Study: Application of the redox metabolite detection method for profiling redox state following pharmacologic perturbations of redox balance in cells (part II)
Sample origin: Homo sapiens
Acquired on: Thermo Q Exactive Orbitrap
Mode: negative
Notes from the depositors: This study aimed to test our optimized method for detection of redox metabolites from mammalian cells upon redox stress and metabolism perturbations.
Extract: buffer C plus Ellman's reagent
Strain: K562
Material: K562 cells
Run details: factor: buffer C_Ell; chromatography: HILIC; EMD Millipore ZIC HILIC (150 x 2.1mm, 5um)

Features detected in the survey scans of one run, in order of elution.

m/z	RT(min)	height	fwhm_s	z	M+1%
273.092	9.51	4.3e5	6	-	-
535.027	9.51	4.2e5	29	-	-
237.125	9.51	2.9e5	15	-	-
389.014	9.51	2.7e5	6	-	-
235.122	9.51	2.6e5	6	-	-
571.054	9.51	2.6e5	6	1	11
293.176	9.51	2.3e5	6	-	-
501.216	9.51	2.1e5	9	1	10
391.033	9.53	6.8e4	17	-	-
573.032	9.53	6.5e4	11	-	-
372.032	9.53	6.2e4	13	-	-
197.007	9.54	8.4e5	11	-	-
182.009	9.54	7.1e5	15	-	-
529.087	9.54	3.4e5	9	1	8
220.179	9.54	3.1e5	6	-	-
373.028	9.54	3.0e5	6	-	-
324.094	9.54	2.3e5	6	-	-
325.185	9.54	2.1e5	6	-	-
389.004	9.54	1.7e5	6	-	-
396.961	9.54	1.6e5	9	-	-
389.050	9.54	1.6e5	6	-	-
306.986	9.54	1.5e5	6	-	-
483.106	9.56	4.2e5	10	1	8
397.130	9.58	3.2e5	7	1	7
375.038	9.58	2.5e5	6	-	-
127.051	9.58	2.4e5	11	-	-
225.100	9.58	1.9e5	13	-	-
349.042	9.58	1.8e5	9	-	-
412.063	9.58	1.7e5	6	-	-
346.057	9.58	1.5e5	9	-	-
550.118	9.58	1.5e5	11	-	-
283.265	9.58	1.5e5	22	-	-
556.107	9.58	1.4e5	6	-	-
364.992	9.58	1.2e5	40	1	8
323.063	9.58	1.2e5	6	-	-
362.993	9.58	1.1e5	6	-	-
690.174	9.60	2.8e5	10	1	32
341.052	9.61	1.1e6	12	1	12
173.009	9.61	5.5e5	39	-	-
573.148	9.61	3.8e5	7	1	10
119.035	9.61	3.7e5	13	-	-
369.057	9.61	3.3e5	5	-	-
161.009	9.61	2.5e5	9	-	-
339.057	9.61	2.0e5	9	-	-
129.092	9.61	1.9e5	189	-	-
116.072	9.61	1.7e5	17	-	-
396.999	9.61	1.5e5	9	-	-
577.236	9.61	1.3e5	4	-	-
314.113	9.61	1.3e5	9	-	-
251.052	9.61	1.3e5	6	-	-
250.094	9.61	1.2e5	6	-	-
432.674	9.61	1.1e5	4	-	-
382.101	9.61	1.0e5	6	-	-
328.128	9.61	1.0e5	13	-	-
371.067	9.61	9.3e4	6	-	-
536.031	9.61	8.8e4	19	-	-
337.042	9.61	8.5e4	6	-	-
546.128	9.61	7.3e4	9	-	-
401.016	9.61	7.2e4	6	-	-
307.114	9.61	7.2e4	6	-	-
397.116	9.65	8.0e5	9	1	9
154.062	9.65	7.7e5	62	-	-
717.193	9.65	7.4e5	11	1	16
307.074	9.65	4.4e5	11	1	3
257.091	9.65	4.0e5	9	-	-
287.102	9.65	4.0e5	7	-	-
166.054	9.65	3.8e5	24	-	-
900.261	9.65	3.3e5	9	-	-
200.069	9.65	3.2e5	15	-	-
514.138	9.65	2.3e5	15	1	31
228.065	9.65	1.9e5	12	-	-
110.985	9.65	1.7e5	9	-	-
305.052	9.65	1.2e5	11	-	-
470.168	9.65	9.7e4	6	-	-
366.069	9.65	9.6e4	6	-	-
282.252	9.65	9.4e4	6	-	-
449.108	9.65	9.0e4	15	-	-
254.079	9.65	8.0e4	6	-	-
294.179	9.65	7.2e4	6	-	-
426.938	9.65	6.7e4	6	-	-
238.016	9.65	6.7e4	6	-	-
513.126	9.65	6.6e4	11	-	-
95.962	9.68	1.0e6	13	-	-
365.126	9.68	8.4e5	9	1	11
218.036	9.68	7.1e5	13	-	-
337.094	9.68	5.5e5	9	1	12
226.049	9.68	5.4e5	9	-	-
123.993	9.68	3.3e5	15	-	-
220.033	9.68	3.1e5	9	-	-
138.020	9.68	2.9e5	134	-	-
871.283	9.68	2.6e5	11	-	-
98.974	9.68	2.4e5	11	-	-
294.052	9.68	1.3e5	6	-	-
309.019	9.68	1.3e5	6	-	-
534.160	9.68	1.2e5	6	1	7
339.200	9.68	1.2e5	6	-	-
445.092	9.68	1.1e5	9	1	13
374.086	9.68	1.1e5	9	-	-
512.179	9.68	9.6e4	9	-	-
584.168	9.68	9.5e4	6	-	-
